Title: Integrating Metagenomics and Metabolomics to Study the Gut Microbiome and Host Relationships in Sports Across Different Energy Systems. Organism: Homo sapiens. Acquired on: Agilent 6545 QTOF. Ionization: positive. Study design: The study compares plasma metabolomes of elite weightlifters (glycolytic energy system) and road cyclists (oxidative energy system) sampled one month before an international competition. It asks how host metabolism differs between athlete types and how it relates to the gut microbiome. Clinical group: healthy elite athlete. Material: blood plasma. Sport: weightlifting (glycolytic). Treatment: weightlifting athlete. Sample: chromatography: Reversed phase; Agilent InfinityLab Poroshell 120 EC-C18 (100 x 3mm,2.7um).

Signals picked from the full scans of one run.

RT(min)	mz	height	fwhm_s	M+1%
17.18	802.538	1.8e4	7	58
17.18	575.468	1.4e4	11	-
17.18	828.553	1.3e4	7	56
17.18	778.539	1.2e4	42	-
17.18	818.606	1.2e4	94	-
17.20	768.592	1.1e5	84	47
17.20	756.556	7.2e4	64	45
17.20	519.403	6.7e4	8	36
17.20	836.616	1.7e4	173	53
17.20	694.636	1.1e4	12	52
17.22	298.348	2.6e4	156	-
17.22	758.686	1.6e4	9	-
17.23	689.561	5.6e4	51	42
17.23	638.610	1.5e4	8	54
17.25	617.476	9.9e4	15	40
17.25	578.487	2.2e4	6	-
17.30	982.259	2.5e4	65	92
17.30	451.376	1.2e4	5	-
17.32	777.234	1.2e4	5	75
17.33	593.476	1.8e4	6	-
17.33	881.481	1.5e4	38	73
17.33	776.233	1.4e4	5	-
17.35	149.024	3.0e5	5	9
17.35	121.028	2.7e4	5	-
17.35	391.285	2.4e4	5	22
17.35	413.267	2.4e4	5	23
17.35	167.034	1.5e4	5	-
17.37	568.429	2.0e4	4	47
17.37	270.316	1.3e4	136	-
17.37	854.573	1.1e4	20	-
17.38	435.348	1.1e4	5	-
17.38	405.374	9.7e3	5	33
17.40	619.491	5.0e4	10	36
17.40	473.319	1.9e4	5	-
17.40	591.461	1.6e4	7	-
17.40	281.248	1.4e4	14	27
17.43	547.521	1.7e4	8	40
17.43	332.332	1.3e4	168	-
17.45	304.301	1.9e4	147	-
17.47	880.478	2.5e4	35	-
17.48	579.499	1.6e4	7	49
17.48	597.510	1.3e4	7	39
17.48	589.445	9.9e3	7	-
17.53	675.678	1.1e5	5	48
17.53	321.316	5.1e4	5	25
17.53	339.383	3.5e4	5	-
17.53	776.233	1.2e4	6	77
17.53	114.091	9.8e3	7	-
17.53	212.202	9.7e3	5	-
17.53	254.248	9.6e3	5	-
17.55	338.344	1.2e6	5	31
17.55	303.305	1.3e4	5	-
17.55	240.233	1.1e4	5	-
17.55	406.330	1.1e4	29	-
17.55	268.264	9.2e3	5	-
17.63	476.329	1.1e4	5	-
17.65	459.303	5.4e4	6	32
17.65	403.241	1.2e4	6	31
17.66	767.579	2.8e4	77	-
17.66	809.649	1.1e4	53	-
17.68	786.603	4.9e5	119	-
17.70	579.499	1.8e4	6	41
17.70	597.510	1.2e4	6	45
17.71	797.621	1.2e4	88	-
17.73	787.606	2.2e5	108	30
17.73	503.108	5.3e4	12	45
17.73	281.052	4.3e4	13	27
17.73	702.214	1.5e4	5	66
17.73	758.686	1.1e4	9	-
17.75	536.167	3.3e5	12	47
17.75	519.140	5.6e4	12	52
17.75	796.527	2.3e4	21	48
17.75	415.037	2.1e4	12	44
17.75	149.045	1.2e4	14	-
17.75	830.568	1.0e4	33	52
17.75	822.540	1.0e4	21	47
17.76	742.576	3.6e4	56	-
17.78	804.554	9.7e4	20	51
17.80	784.587	5.4e5	54	-
17.80	794.608	9.2e4	30	52
17.80	820.527	1.7e4	18	60
17.81	782.573	1.1e6	30	54
17.81	783.637	6.2e4	23	-
17.83	619.492	5.7e4	9	43
17.83	766.576	5.3e4	79	-
17.84	743.580	1.8e4	55	-
17.84	253.253	1.6e4	8	19
17.84	745.594	1.6e4	56	-
17.84	369.352	1.4e4	37	-
17.84	635.465	1.0e4	9	34
17.86	773.591	1.2e4	139	-
17.86	263.238	1.1e4	8	19
17.88	281.248	4.0e4	9	21
17.89	744.590	3.4e4	58	-
17.91	98.962	5.6e4	23	-
17.91	85.942	1.4e4	27	-
17.91	57.935	1.3e4	21	-
17.93	884.498	9.5e3	19	60
17.93	860.498	9.3e3	18	62
17.96	615.455	9.3e3	10	72
